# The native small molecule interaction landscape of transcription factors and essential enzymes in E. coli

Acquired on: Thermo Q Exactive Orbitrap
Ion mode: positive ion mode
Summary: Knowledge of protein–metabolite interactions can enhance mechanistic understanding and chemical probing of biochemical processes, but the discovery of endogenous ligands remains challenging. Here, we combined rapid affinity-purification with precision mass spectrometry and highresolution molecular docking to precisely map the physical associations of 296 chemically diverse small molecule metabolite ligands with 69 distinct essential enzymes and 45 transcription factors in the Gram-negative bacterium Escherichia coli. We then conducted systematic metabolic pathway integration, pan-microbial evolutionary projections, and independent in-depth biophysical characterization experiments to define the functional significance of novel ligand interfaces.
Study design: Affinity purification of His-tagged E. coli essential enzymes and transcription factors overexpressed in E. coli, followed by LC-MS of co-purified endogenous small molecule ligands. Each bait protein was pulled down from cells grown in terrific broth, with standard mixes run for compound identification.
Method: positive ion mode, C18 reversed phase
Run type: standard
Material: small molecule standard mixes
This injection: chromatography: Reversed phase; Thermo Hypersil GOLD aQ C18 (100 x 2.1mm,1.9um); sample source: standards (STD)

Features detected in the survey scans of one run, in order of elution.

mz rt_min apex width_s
337.025 2.19 2.2e5 4
290.175 2.34 2.5e5 6
159.065 2.73 1.6e7 5
236.113 2.73 8.3e6 5
241.068 2.73 6.4e6 5
319.011 2.73 2.3e6 4
303.039 2.73 6.2e5 4
261.055 2.73 5.4e5 4
350.030 2.73 3.7e5 4
247.039 2.73 3.1e5 4
219.044 2.73 3.0e5 4
360.014 2.73 2.9e5 4
271.998 2.73 2.4e5 4
290.009 2.73 2.4e5 5
333.027 2.73 2.3e5 3
225.095 2.73 2.3e5 5
335.055 2.73 2.3e5 4
397.025 2.73 2.1e5 4
223.097 2.78 2.1e6 5
245.079 2.78 4.1e5 4
453.344 2.84 2.8e5 6
181.086 2.89 2.4e5 6
275.155 2.95 6.7e5 8
453.344 2.97 4.3e5 4
164.107 2.99 1.6e6 4
411.220 3.10 4.4e5 10
219.032 3.10 3.0e5 6
358.202 3.10 2.8e5 12
247.094 3.12 5.5e5 4
325.037 3.12 2.2e5 4
333.134 3.21 1.7e6 6
151.112 3.25 3.6e5 7
165.091 3.25 2.1e5 6
223.133 3.34 3.5e5 6
214.123 3.36 2.6e5 6
232.134 3.36 2.5e5 6
253.170 3.36 2.5e5 7
241.204 3.38 3.0e6 8
221.047 3.38 7.4e5 6
481.400 3.38 2.5e5 6
